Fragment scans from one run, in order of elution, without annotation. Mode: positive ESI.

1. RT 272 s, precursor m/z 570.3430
570.340 (23), 553.328 (6), 552.335 (19), 535.327 (5), 534.316 (16), 452.241 (10), 412.212 (15), 185.075 (5), 184.073 (100), 104.106 (23)

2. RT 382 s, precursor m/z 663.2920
622.030 (72), 578.285 (31), 560.278 (17), 359.255 (55), 338.276 (27), 337.274 (100), 206.102 (19), 188.091 (38), 170.082 (15), 152.069 (17)

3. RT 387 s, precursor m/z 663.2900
622.027 (11), 338.277 (25), 337.274 (100), 234.977 (5), 229.049 (7), 173.021 (5), 155.010 (20)

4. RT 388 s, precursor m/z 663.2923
622.027 (12), 338.278 (26), 337.274 (100), 247.060 (4), 234.979 (5), 229.047 (8), 211.038 (4), 173.020 (5), 155.010 (23), 98.984 (4)

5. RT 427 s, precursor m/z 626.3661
624.034 (22), 623.032 (81), 572.331 (15), 543.328 (28), 542.324 (100), 276.063 (29), 220.037 (27), 188.092 (79), 152.070 (33), 122.059 (36)

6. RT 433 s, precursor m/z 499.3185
499.318 (6), 462.334 (9), 444.258 (20), 443.253 (100), 216.979 (5), 212.052 (6), 184.074 (7), 180.957 (4), 146.981 (5), 104.107 (32)

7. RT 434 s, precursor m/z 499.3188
464.316 (12), 444.259 (18), 443.254 (100), 310.309 (17), 293.303 (23), 292.300 (74), 216.062 (13), 184.074 (9), 146.981 (9), 104.107 (18)

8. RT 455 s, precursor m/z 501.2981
495.242 (10), 477.227 (18), 462.268 (19), 461.264 (100), 443.253 (9), 342.308 (9), 341.305 (40), 308.946 (10), 195.001 (13), 120.968 (7)

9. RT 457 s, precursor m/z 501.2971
477.226 (6), 462.268 (11), 461.265 (100), 443.253 (12), 381.300 (5), 342.304 (3), 341.306 (40), 308.940 (3), 195.005 (14), 120.965 (4)

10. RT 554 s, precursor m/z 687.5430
562.514 (10), 549.485 (7), 546.519 (8), 545.512 (34), 544.509 (95), 337.274 (19), 235.226 (19), 234.222 (100), 217.198 (7), 206.191 (24)

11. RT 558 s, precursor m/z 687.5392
562.519 (9), 546.510 (6), 545.511 (42), 544.508 (100), 337.271 (7), 235.223 (12), 234.221 (76), 217.196 (6), 207.195 (13), 206.191 (28)

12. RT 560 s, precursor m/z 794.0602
783.576 (4), 782.573 (7), 745.476 (5), 735.529 (3), 621.486 (5), 185.077 (10), 184.073 (100), 146.982 (8)

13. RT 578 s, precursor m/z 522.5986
522.598 (100), 184.073 (17)

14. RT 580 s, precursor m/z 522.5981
522.599 (100), 382.335 (3), 270.311 (3), 184.072 (19)

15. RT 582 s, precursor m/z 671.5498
547.525 (3), 546.522 (11), 530.516 (6), 529.516 (19), 528.514 (37), 336.329 (6), 235.225 (19), 234.222 (100), 184.071 (3)

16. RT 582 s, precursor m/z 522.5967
522.595 (100), 381.323 (3), 184.073 (18), 125.000 (3)

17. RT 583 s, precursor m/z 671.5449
547.530 (4), 546.525 (8), 530.526 (5), 529.513 (19), 528.513 (41), 336.327 (7), 235.227 (16), 234.222 (100), 184.077 (3)

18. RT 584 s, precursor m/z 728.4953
728.496 (97), 725.560 (17), 669.500 (12), 668.491 (17), 667.486 (12), 544.511 (13), 542.495 (14), 340.291 (11), 339.288 (20), 184.072 (100)

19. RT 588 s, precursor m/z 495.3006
495.301 (100), 184.074 (3)

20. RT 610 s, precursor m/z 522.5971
522.598 (100), 381.335 (3), 184.074 (18)

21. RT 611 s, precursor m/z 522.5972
522.597 (100), 381.326 (2), 270.309 (3), 185.079 (4), 184.073 (17)

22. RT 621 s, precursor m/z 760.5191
758.607 (4), 616.537 (7), 577.509 (3), 576.507 (14), 575.505 (34), 337.276 (5), 185.076 (10), 184.074 (100)

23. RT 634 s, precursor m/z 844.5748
844.581 (100), 780.553 (4), 679.461 (4), 621.407 (3), 601.523 (3), 389.252 (3), 215.147 (3), 184.074 (9), 117.091 (6), 87.045 (4)

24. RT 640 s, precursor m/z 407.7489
199.000 (23), 189.005 (50), 184.072 (100), 174.991 (25), 163.015 (35), 157.015 (27), 140.985 (24), 131.001 (23), 125.001 (53), 86.096 (32)

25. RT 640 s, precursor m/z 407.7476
190.999 (28), 189.006 (50), 184.073 (100), 176.985 (36), 174.991 (33), 173.010 (24), 169.009 (30), 163.014 (73), 155.000 (25), 86.097 (46)

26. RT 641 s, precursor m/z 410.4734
410.472 (100), 258.006 (4), 240.098 (3), 185.010 (5), 184.073 (8), 181.025 (3), 174.990 (4), 163.015 (8), 132.995 (3), 125.000 (4)

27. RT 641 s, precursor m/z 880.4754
880.476 (53), 878.468 (3), 576.509 (5), 575.504 (11), 307.983 (5), 306.981 (17), 305.981 (100), 303.985 (6), 104.109 (4)

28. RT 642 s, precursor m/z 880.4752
880.477 (51), 576.509 (4), 575.507 (9), 307.983 (6), 306.981 (18), 305.980 (100), 303.985 (8)

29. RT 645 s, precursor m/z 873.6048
873.603 (100), 738.515 (4), 576.506 (5), 575.497 (9), 305.982 (7), 303.986 (5), 283.999 (14), 268.006 (4), 184.073 (5), 117.090 (4)

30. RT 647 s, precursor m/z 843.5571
843.554 (100), 781.560 (7), 780.552 (18), 722.489 (5), 721.482 (7), 707.463 (5), 649.421 (5), 597.481 (7), 475.289 (7), 146.981 (6)

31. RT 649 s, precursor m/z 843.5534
843.554 (100), 782.561 (14), 781.556 (20), 780.553 (35), 722.490 (7), 721.477 (8), 597.488 (8), 533.324 (7), 184.069 (7), 146.980 (8)

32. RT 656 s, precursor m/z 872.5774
872.574 (100), 765.490 (4), 591.373 (6), 575.508 (8), 284.997 (4), 283.999 (8), 268.003 (8), 200.121 (5), 184.071 (5), 87.044 (6)

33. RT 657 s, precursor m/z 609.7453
609.745 (100), 447.301 (6), 409.270 (7)

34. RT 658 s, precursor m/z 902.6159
902.621 (100), 781.556 (4), 621.428 (4), 575.503 (5), 563.377 (4), 505.338 (5), 447.294 (3), 305.984 (3), 175.131 (4), 117.093 (4)

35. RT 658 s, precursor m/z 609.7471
609.747 (100), 564.381 (5), 409.271 (4)

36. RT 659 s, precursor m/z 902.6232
902.625 (100), 795.546 (5), 780.543 (5), 679.458 (5), 621.423 (5), 601.515 (6), 563.372 (4), 505.318 (5), 389.245 (4), 157.126 (4)

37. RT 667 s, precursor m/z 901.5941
901.598 (100), 899.143 (5), 878.614 (3), 780.555 (6), 765.490 (4), 707.463 (4), 591.371 (3), 533.331 (8), 475.288 (3), 417.240 (3)

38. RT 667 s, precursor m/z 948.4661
782.559 (16), 781.555 (41), 780.550 (100), 722.473 (14), 721.471 (25), 598.489 (8), 597.489 (22), 576.505 (5), 575.504 (6), 146.980 (15)

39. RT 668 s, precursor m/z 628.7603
628.761 (100), 626.403 (5), 554.353 (4)

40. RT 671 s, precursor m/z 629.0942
629.093 (100), 585.535 (4), 467.813 (3), 467.316 (3), 447.297 (3), 438.794 (4), 438.289 (6), 409.267 (3), 342.222 (4)

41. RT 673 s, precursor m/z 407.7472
189.012 (56), 186.223 (78), 184.074 (100), 125.002 (72), 86.094 (59)

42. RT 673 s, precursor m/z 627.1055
625.398 (16), 625.043 (12), 624.380 (16), 624.036 (100), 623.376 (18), 623.033 (12), 621.414 (12), 409.267 (15), 389.250 (13), 175.133 (12)

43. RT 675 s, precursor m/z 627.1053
624.034 (100), 621.425 (18), 481.310 (19), 447.294 (18)

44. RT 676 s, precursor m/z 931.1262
931.120 (100), 781.553 (5), 765.501 (5), 762.499 (6), 760.580 (5), 759.561 (5), 707.455 (5), 533.325 (5), 200.121 (5), 184.075 (14)

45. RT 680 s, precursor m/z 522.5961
522.600 (100), 270.313 (5)

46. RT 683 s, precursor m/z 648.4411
648.440 (100), 646.526 (3), 645.542 (6), 563.363 (3), 505.333 (4), 447.293 (5), 389.254 (4)

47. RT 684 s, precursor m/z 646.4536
563.382 (51), 505.332 (100), 496.330 (76), 389.251 (99), 380.243 (86), 371.240 (57), 351.722 (60)

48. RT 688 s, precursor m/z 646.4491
632.424 (85), 632.078 (68), 496.833 (69), 496.341 (61), 447.291 (80), 438.285 (70), 417.246 (66), 409.266 (100), 351.223 (62), 117.089 (83)

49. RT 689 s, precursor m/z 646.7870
632.422 (70), 632.086 (77), 621.411 (100), 525.341 (70), 467.305 (75), 452.786 (67), 452.282 (62), 438.285 (81), 175.134 (73), 80.949 (71)

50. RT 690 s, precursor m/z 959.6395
959.637 (100), 788.523 (5), 780.545 (5), 765.507 (5), 707.465 (7), 649.419 (5), 591.375 (7), 533.336 (6), 475.288 (5), 200.118 (5)

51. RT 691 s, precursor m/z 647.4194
647.424 (100), 645.540 (24), 632.421 (9), 475.289 (8), 409.273 (8), 331.217 (6)

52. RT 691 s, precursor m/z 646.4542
632.762 (70), 632.080 (66), 621.417 (65), 467.305 (58), 438.283 (100)

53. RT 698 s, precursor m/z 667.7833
667.789 (100), 651.776 (4), 533.345 (4), 496.330 (4), 481.817 (4), 452.289 (5), 423.260 (6), 311.297 (4)

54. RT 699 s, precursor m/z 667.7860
667.786 (100), 651.771 (5), 591.370 (3), 481.307 (7), 475.282 (4), 447.288 (3), 438.285 (3), 409.271 (3), 313.199 (4), 226.951 (3)

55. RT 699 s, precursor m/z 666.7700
666.767 (100), 651.773 (8), 505.331 (5), 496.328 (6), 467.314 (8), 452.281 (6), 438.282 (7), 394.248 (10), 389.254 (6), 311.295 (6)

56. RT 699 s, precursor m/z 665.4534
663.498 (63), 652.439 (67), 533.333 (61), 510.326 (59), 505.335 (70), 452.277 (69), 423.763 (84), 423.261 (84), 409.264 (100), 81.032 (71)

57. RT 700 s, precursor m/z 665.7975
652.100 (50), 651.765 (100), 651.435 (85), 524.341 (42), 497.338 (38), 496.324 (38), 389.251 (49), 380.748 (58), 380.245 (41), 186.125 (67)

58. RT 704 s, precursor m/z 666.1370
652.098 (60), 651.765 (100), 651.412 (62), 597.393 (58), 496.823 (61), 452.278 (68), 438.286 (93), 389.247 (78), 200.120 (77), 175.125 (84)

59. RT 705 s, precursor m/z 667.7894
667.787 (100), 563.378 (5), 505.343 (4), 467.311 (4), 447.292 (4), 438.787 (3), 409.261 (3), 380.245 (4), 351.720 (3), 351.225 (3)

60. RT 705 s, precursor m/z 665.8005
663.458 (68), 621.415 (68), 551.323 (58), 505.332 (48), 495.264 (91), 467.314 (49), 447.300 (53), 409.264 (87), 389.249 (100), 380.247 (64)

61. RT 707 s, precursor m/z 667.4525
667.453 (100), 664.461 (7), 609.398 (4), 608.399 (13), 553.337 (4), 552.328 (10), 497.287 (5), 496.269 (14), 495.273 (7), 447.296 (4)

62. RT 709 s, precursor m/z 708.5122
665.453 (11), 664.456 (35), 663.453 (97), 609.398 (13), 608.395 (50), 607.390 (100), 552.331 (40), 551.330 (98), 496.271 (11), 495.267 (72)

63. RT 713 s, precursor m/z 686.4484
686.449 (100), 684.437 (3), 683.434 (3), 671.119 (6), 591.373 (2), 533.335 (2), 475.291 (4), 452.781 (3), 417.250 (3), 394.242 (4)

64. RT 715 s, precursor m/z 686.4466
686.451 (100), 684.452 (3), 670.776 (4), 481.820 (3), 452.280 (6), 423.258 (3), 417.245 (5), 365.220 (3), 341.194 (3), 87.046 (3)

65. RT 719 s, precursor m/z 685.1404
683.439 (19), 671.110 (25), 670.785 (19), 621.414 (25), 616.493 (24), 615.500 (100), 559.512 (20), 447.290 (17), 438.291 (18), 117.093 (15)

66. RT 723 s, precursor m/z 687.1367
687.135 (100), 685.431 (27), 616.506 (3), 615.492 (5), 467.816 (3), 447.292 (3), 438.791 (3), 438.283 (2)

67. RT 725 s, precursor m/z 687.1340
687.137 (100), 685.438 (40), 679.473 (4), 616.498 (5), 615.490 (5), 505.341 (3), 496.337 (3), 467.309 (5), 409.267 (3)

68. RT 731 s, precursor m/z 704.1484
690.804 (82), 649.414 (89), 591.372 (60), 568.360 (62), 533.328 (72), 481.321 (59), 475.280 (54), 452.284 (99), 423.270 (61), 394.253 (100)

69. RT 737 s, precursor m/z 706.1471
706.145 (100), 641.510 (6)

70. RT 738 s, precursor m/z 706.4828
706.483 (100), 184.072 (5)

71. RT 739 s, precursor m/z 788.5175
788.518 (79), 786.023 (4), 785.590 (5), 785.527 (6), 784.589 (4), 504.246 (6), 439.224 (3), 185.989 (3), 185.077 (13), 184.073 (100)

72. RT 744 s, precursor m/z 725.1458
725.148 (100), 709.819 (6), 709.481 (5), 706.820 (4), 706.485 (5), 706.144 (5), 685.438 (10), 533.332 (4), 510.335 (4), 453.289 (4)

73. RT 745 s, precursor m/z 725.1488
725.147 (100), 710.145 (4), 709.814 (7), 709.472 (8), 706.483 (7), 686.448 (6), 685.440 (19), 539.346 (4), 533.339 (6), 475.288 (5)

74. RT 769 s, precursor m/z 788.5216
788.516 (100), 786.518 (4), 785.586 (5), 785.516 (5), 504.247 (5), 439.221 (6), 325.210 (4), 185.076 (10), 184.073 (76), 167.980 (5)

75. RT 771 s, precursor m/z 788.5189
788.517 (100), 786.526 (3), 785.596 (4), 504.248 (5), 439.220 (4), 325.214 (4), 185.990 (4), 185.075 (5), 184.074 (63), 167.980 (5)

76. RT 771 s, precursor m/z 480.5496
480.551 (100), 478.544 (5)

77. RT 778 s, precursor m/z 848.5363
788.514 (21), 782.564 (9), 781.556 (45), 780.550 (100), 722.488 (12), 721.480 (33), 598.496 (9), 597.480 (20), 575.491 (6), 146.982 (22)

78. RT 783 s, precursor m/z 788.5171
788.518 (100), 785.589 (5), 745.478 (3), 504.245 (4), 439.222 (6), 329.244 (3), 185.989 (5), 185.076 (9), 184.073 (92), 167.980 (7)

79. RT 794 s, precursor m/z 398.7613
355.215 (12), 338.208 (19), 337.205 (100), 331.215 (29), 319.193 (17), 313.205 (17), 184.076 (12), 163.016 (14), 133.970 (9), 115.962 (17)

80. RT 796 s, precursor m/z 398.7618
355.216 (19), 338.210 (15), 337.206 (100), 335.165 (18), 331.214 (20), 319.195 (16), 163.014 (14), 151.980 (15), 133.970 (41), 115.960 (35)

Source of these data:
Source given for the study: food metagenome
Instrument: maXis
Sample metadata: food category: food_source_complex; extract: ethanol-water (19:1); method: C18 reverse phase UHPLC, ESI positive, Bruker maXis impact HD; material: Horse; setting: solid material, frozen
Title: GFOP - Food - Beverage - Data set 1
Keywords: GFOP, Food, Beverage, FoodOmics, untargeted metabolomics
